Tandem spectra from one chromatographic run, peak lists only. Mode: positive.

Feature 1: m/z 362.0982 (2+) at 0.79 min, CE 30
85.0287 100.0, 127.0393 34.9, 145.0497 35.6, 182.0340 57.1, 191.0394 62.1, 200.0445 27.3, 219.0193 21.6, 261.0276 23.5, 381.0729 21.5, 399.0823 28.1

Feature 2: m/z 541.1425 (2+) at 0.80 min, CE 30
127.0395 27.5, 145.0500 33.4, 234.9905 9.0, 277.0015 72.0, 278.0039 7.1, 295.0123 18.7, 337.0230 15.7, 397.0440 100.0, 398.0475 15.4, 399.0451 20.2

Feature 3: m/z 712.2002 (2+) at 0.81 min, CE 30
275.9945 15.4, 277.0005 40.1, 280.0537 15.7, 295.0120 15.8, 337.0225 15.7, 397.0440 100.0, 398.0473 17.2, 399.0458 16.5, 456.0609 11.2, 457.0640 22.2

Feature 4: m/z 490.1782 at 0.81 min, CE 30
56.9161 23.9, 84.0445 23.8, 148.0610 100.0, 201.0136 25.2

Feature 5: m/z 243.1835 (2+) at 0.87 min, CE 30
62.0602 20.4, 81.0701 7.5, 102.0917 100.0, 103.0950 5.6, 123.1172 33.3, 193.1390 7.7, 243.1836 9.4, 302.1973 46.5, 303.2008 8.4, 424.3064 7.2

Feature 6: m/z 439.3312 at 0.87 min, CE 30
102.0920 4.5, 126.0557 2.6, 138.0554 2.4, 202.1808 100.0, 203.1839 8.8

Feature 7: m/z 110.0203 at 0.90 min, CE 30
42.0340 18.1, 77.9990 31.4, 86.0065 3.0, 87.0043 100.0, 88.0045 22.9, 94.0122 2.4, 96.0096 5.3, 97.0098 6.9

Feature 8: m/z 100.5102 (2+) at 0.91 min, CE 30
55.0544 15.1, 56.9651 11.6, 59.0606 100.0, 60.0447 11.4, 67.5102 16.2, 70.0129 17.7, 72.0446 26.5, 79.0181 64.4, 88.0234 23.2, 90.5263 13.6

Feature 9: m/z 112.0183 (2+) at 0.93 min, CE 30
88.0045 100.0, 88.5032 19.8, 89.0021 58.5, 97.0098 29.5, 98.0075 17.2, 99.5125 56.5, 100.5102 33.6, 112.0183 8.1, 115.9644 11.7, 133.9750 8.1

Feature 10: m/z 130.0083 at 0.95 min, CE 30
78.9972 3.6, 84.0446 100.0, 84.0808 3.8, 85.0480 3.0, 97.0079 10.4, 120.0238 3.7, 130.0086 2.1

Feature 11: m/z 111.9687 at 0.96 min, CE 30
42.0340 19.4, 70.9421 2.6, 78.9991 6.7, 79.9967 3.0, 88.0045 100.0, 89.0022 47.5, 90.0008 3.8, 95.0125 2.5, 97.0098 33.1, 98.0075 15.9

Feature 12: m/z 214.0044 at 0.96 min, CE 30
47.8636 93.5, 73.0207 93.5, 85.1690 82.9, 87.2308 100.0, 87.2598 77.1, 145.1301 88.1, 168.5750 80.2

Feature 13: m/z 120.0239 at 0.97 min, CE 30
45.0337 33.7, 56.0500 23.6, 72.0810 34.5, 73.0845 66.7, 74.0603 50.8, 120.0240 100.0

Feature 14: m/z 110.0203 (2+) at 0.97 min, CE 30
77.9990 34.1, 87.0043 100.0, 87.5057 5.4, 88.0045 22.0, 89.5070 9.2, 97.0098 5.3, 98.5123 15.0, 99.5125 9.0, 113.9640 21.2, 131.9746 10.2

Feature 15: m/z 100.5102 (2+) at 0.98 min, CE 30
55.0545 12.9, 56.9649 22.7, 59.0606 100.0, 60.0446 11.9, 67.5101 23.3, 70.0128 26.4, 72.0448 12.0, 79.0181 94.9, 88.0044 13.3, 88.0235 32.4

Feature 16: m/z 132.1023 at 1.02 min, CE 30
111.0210 11.2, 113.9640 100.0, 114.0549 6.9, 119.9756 7.6, 127.0732 9.4, 132.1024 90.0

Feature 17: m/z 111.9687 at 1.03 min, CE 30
42.0340 19.9, 70.9421 3.3, 78.9991 5.4, 79.9967 3.6, 88.0044 100.0, 89.0021 49.3, 90.0008 3.6, 97.0098 31.9, 98.0075 17.4, 100.0132 3.7

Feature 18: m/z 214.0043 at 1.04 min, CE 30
99.8776 66.0, 109.0291 69.9, 113.9642 100.0

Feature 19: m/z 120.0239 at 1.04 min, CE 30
51.9830 12.6, 73.0840 16.5, 74.0603 39.7, 97.0078 17.3, 102.0132 16.6, 102.0552 18.6, 120.0239 100.0

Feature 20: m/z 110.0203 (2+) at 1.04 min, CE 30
77.9989 35.6, 87.0042 100.0, 87.5056 5.2, 88.0044 19.5, 89.5069 8.9, 97.0097 5.3, 98.5123 12.8, 99.5125 7.5, 113.9640 20.8, 131.9746 10.7

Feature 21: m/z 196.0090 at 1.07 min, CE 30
45.0336 37.1, 92.9663 26.4, 126.9725 49.9, 130.9819 28.2, 131.9514 25.7, 144.9981 100.0, 172.9769 27.8, 172.9932 76.5

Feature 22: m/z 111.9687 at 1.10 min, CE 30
42.0340 18.4, 70.9419 5.6, 78.9991 6.4, 79.9968 3.9, 83.0607 3.5, 88.0045 100.0, 89.0021 47.9, 90.0008 4.2, 97.0098 29.9, 98.0076 15.8

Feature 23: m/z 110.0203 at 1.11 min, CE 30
42.0340 18.2, 77.9990 29.0, 86.0066 3.3, 87.0043 100.0, 88.0044 20.0, 96.0096 4.9, 97.0098 6.0

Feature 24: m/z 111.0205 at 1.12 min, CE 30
42.0340 23.2, 70.9421 2.2, 77.9990 28.2, 78.9991 3.6, 87.0043 100.0, 88.0045 55.9, 89.0021 14.2, 96.0096 5.1, 97.0098 17.4, 98.0075 4.3

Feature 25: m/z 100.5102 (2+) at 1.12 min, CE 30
55.0545 18.8, 56.9651 16.1, 59.0606 100.0, 72.0448 35.2, 79.0182 66.1, 88.0044 45.7, 88.0234 26.2, 89.0021 32.5, 97.0099 24.3, 98.0076 16.5

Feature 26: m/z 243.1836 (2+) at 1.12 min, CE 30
57.0701 20.4, 62.0603 16.0, 85.0651 21.3, 102.0917 70.8, 123.1172 32.5, 193.1391 100.0, 193.6408 20.3, 202.1081 49.2, 302.1970 19.1, 345.2396 42.9

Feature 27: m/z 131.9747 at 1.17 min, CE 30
44.0497 2.1, 69.0703 2.8, 86.0967 100.0, 87.0997 3.0, 89.9401 2.6, 107.9508 2.5, 113.9642 2.2

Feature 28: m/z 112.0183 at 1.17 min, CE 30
42.0340 19.8, 70.9421 4.3, 78.9991 7.8, 79.9968 3.8, 88.0044 100.0, 89.0021 58.9, 90.0010 5.3, 97.0098 32.8, 98.0074 19.8, 100.0121 4.4

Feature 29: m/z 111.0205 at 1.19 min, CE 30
42.0340 24.3, 77.9989 34.1, 78.9991 4.1, 87.0042 100.0, 88.0044 48.1, 89.0021 11.6, 96.0095 4.0, 97.0097 12.3, 98.0075 3.1

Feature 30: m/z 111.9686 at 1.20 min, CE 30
42.0340 18.8, 70.9421 3.7, 78.9989 6.0, 79.9968 3.7, 88.0044 100.0, 89.0021 44.6, 90.0010 4.3, 97.0098 33.8, 98.0074 15.1, 100.0120 3.6

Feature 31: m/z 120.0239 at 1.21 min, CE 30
45.9659 19.5, 73.0847 28.6, 97.0081 23.5, 108.1148 20.8, 113.9643 26.9, 120.0238 100.0

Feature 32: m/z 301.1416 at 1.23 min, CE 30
110.1096 31.7, 301.1406 100.0

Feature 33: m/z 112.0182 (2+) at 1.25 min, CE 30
78.9991 7.4, 88.0044 100.0, 88.5031 23.5, 89.0021 62.9, 97.0098 30.8, 98.0075 18.4, 99.5125 37.9, 100.5101 26.4, 115.9645 12.1, 133.9750 8.7

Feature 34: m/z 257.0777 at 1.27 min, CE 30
54.5364 13.6, 65.7027 14.6, 127.0502 100.0, 212.9845 19.2

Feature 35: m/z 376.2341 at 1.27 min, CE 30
102.0916 100.0, 123.1178 19.4, 164.8308 4.8, 376.2340 7.9

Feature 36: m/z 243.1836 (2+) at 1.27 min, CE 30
62.0603 26.9, 81.0700 7.5, 94.1657 4.3, 102.0916 100.0, 103.0949 4.6, 123.1174 39.2, 193.6405 5.1, 243.1828 12.9, 302.1976 59.0, 424.3087 10.3

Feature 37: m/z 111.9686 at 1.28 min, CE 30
42.0340 19.2, 70.9420 3.8, 78.9991 8.4, 79.9966 2.7, 88.0045 100.0, 89.0021 48.5, 90.0009 2.9, 97.0098 34.4, 98.0074 15.3, 100.0120 3.2

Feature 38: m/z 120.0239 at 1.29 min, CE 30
79.0550 8.2, 91.0548 16.3, 93.0703 41.9, 103.0545 100.0, 120.0237 40.6

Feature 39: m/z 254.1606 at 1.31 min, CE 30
59.1725 81.0, 106.1255 82.2, 196.0535 100.0

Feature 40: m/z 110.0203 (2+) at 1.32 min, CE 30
77.9989 54.0, 87.0042 100.0, 87.5055 5.8, 88.0044 18.3, 89.5069 31.2, 98.5122 29.0, 99.5124 11.2, 110.0203 10.1, 113.9639 27.5, 131.9746 18.2

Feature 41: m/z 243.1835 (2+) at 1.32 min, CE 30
62.0602 20.0, 81.0701 6.9, 102.0916 100.0, 103.0951 9.1, 123.1172 31.9, 124.1205 5.5, 243.1833 7.1, 302.1971 39.2, 303.2005 14.5, 424.3069 4.4

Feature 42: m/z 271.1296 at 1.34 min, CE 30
137.1453 4.4, 157.0612 14.2, 171.1268 4.8, 271.1299 100.0

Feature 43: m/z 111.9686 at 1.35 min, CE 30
42.0340 18.5, 70.9419 4.0, 78.9990 6.7, 79.9967 3.3, 88.0044 100.0, 89.0021 47.9, 90.0007 4.9, 97.0097 31.1, 98.0074 15.2, 100.0132 3.8

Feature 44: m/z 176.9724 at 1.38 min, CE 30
103.0396 22.8, 114.9717 100.0, 132.0811 53.5, 132.9813 16.3

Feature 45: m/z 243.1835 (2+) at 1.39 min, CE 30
62.0602 19.5, 81.0702 7.2, 102.0917 100.0, 103.0952 4.6, 123.1172 33.2, 128.1077 3.6, 243.1838 11.2, 302.1973 49.8, 303.2005 7.6, 424.3069 7.8

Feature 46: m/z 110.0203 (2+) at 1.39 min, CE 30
77.9990 38.9, 86.0067 3.9, 87.0043 100.0, 87.5056 5.2, 88.0045 14.2, 89.5070 12.2, 98.5123 15.1, 99.5125 5.6, 113.9640 21.9, 131.9746 11.0

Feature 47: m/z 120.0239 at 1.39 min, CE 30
49.3196 20.5, 59.4977 21.3, 60.8464 22.4, 63.3980 22.2, 66.3865 21.2, 71.2419 21.4, 73.4063 20.4, 78.5666 24.4, 110.6250 19.4, 120.0240 100.0

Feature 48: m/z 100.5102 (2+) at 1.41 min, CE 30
55.0544 11.9, 56.9649 19.6, 59.0606 51.4, 60.0446 7.9, 67.5101 20.5, 70.0129 19.4, 79.0181 100.0, 83.0856 7.4, 88.0234 28.6, 90.5259 17.4

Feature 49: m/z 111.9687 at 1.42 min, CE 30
42.0340 21.2, 70.9420 3.8, 78.9990 5.5, 79.9968 3.4, 88.0045 100.0, 89.0022 51.1, 90.0008 3.6, 97.0098 31.3, 98.0075 15.3, 100.0116 3.8

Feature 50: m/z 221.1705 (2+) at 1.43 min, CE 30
58.0654 70.4, 62.0603 27.6, 102.0916 100.0, 119.0498 14.5, 123.1171 65.3, 178.1239 24.3, 221.1705 20.3, 258.1711 82.4, 302.1975 15.1, 380.2797 14.2

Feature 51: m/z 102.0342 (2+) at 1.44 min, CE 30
56.9650 21.2, 58.5047 8.9, 67.5101 18.0, 70.0128 31.8, 76.5153 5.4, 79.0181 100.0, 79.5200 4.1, 85.0285 2.8, 88.0234 25.7, 90.5262 8.4

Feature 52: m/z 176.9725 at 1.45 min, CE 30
45.2152 12.8, 65.1317 12.8, 74.4494 12.9, 81.2610 13.0, 114.9721 100.0, 130.4362 16.1, 135.9457 22.6, 176.9733 23.5

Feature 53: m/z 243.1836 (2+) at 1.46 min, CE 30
62.0602 20.8, 81.0701 6.8, 102.0916 100.0, 103.0951 4.6, 123.1171 34.4, 128.1075 4.0, 243.1836 11.4, 302.1971 51.8, 303.2000 8.3, 424.3072 8.6

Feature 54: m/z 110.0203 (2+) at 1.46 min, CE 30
77.9990 36.4, 86.0067 3.9, 87.0043 100.0, 87.5056 5.4, 88.0044 14.0, 89.5070 10.8, 98.5123 16.8, 99.5125 5.4, 113.9640 20.7, 131.9747 10.9

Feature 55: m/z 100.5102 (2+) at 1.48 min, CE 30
55.0183 11.7, 56.9651 26.8, 59.0604 59.2, 60.0447 13.0, 67.5102 20.8, 70.0130 39.7, 79.0181 100.0, 88.0233 36.5, 90.5263 14.3, 167.6504 11.4

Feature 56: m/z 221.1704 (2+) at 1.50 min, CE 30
58.0653 70.2, 62.0602 34.4, 81.0701 15.5, 102.0916 100.0, 123.1172 66.7, 221.1706 21.1, 258.1708 85.7, 259.1739 13.0, 302.1969 19.1, 380.2805 15.2

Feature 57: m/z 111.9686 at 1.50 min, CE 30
42.0340 18.7, 70.9421 3.5, 78.9990 5.8, 79.9967 3.1, 88.0045 100.0, 89.0021 42.9, 90.0009 2.6, 97.0098 32.4, 98.0075 14.3, 100.0114 3.3

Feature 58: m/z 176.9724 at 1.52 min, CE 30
107.4169 14.8, 114.9717 100.0, 159.0809 18.2, 176.9720 17.8

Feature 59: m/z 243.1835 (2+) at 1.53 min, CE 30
59.4802 9.8, 62.0602 19.0, 82.7863 9.3, 102.0917 100.0, 111.8291 9.5, 123.1171 33.0, 302.1982 42.7, 396.6470 10.1, 424.3099 11.4

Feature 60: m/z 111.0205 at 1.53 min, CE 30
42.0340 24.4, 77.9990 36.8, 78.9991 3.6, 87.0043 100.0, 88.0045 38.2, 89.0021 9.7, 96.0096 4.3, 97.0098 11.3, 98.0074 2.3

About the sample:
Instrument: Thermo Orbitrap Exploris 120
Sample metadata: group: thermophile; treatment: thermophilic isolate inoculated, 55 C for 48 hours; material: sterilized milk culture; strain: isolate FR1; method: positive ion mode; chromatography: Reversed phase; ACQUITY UPLC HSS T3 (150 x 2.1mm,1.8um)
Study: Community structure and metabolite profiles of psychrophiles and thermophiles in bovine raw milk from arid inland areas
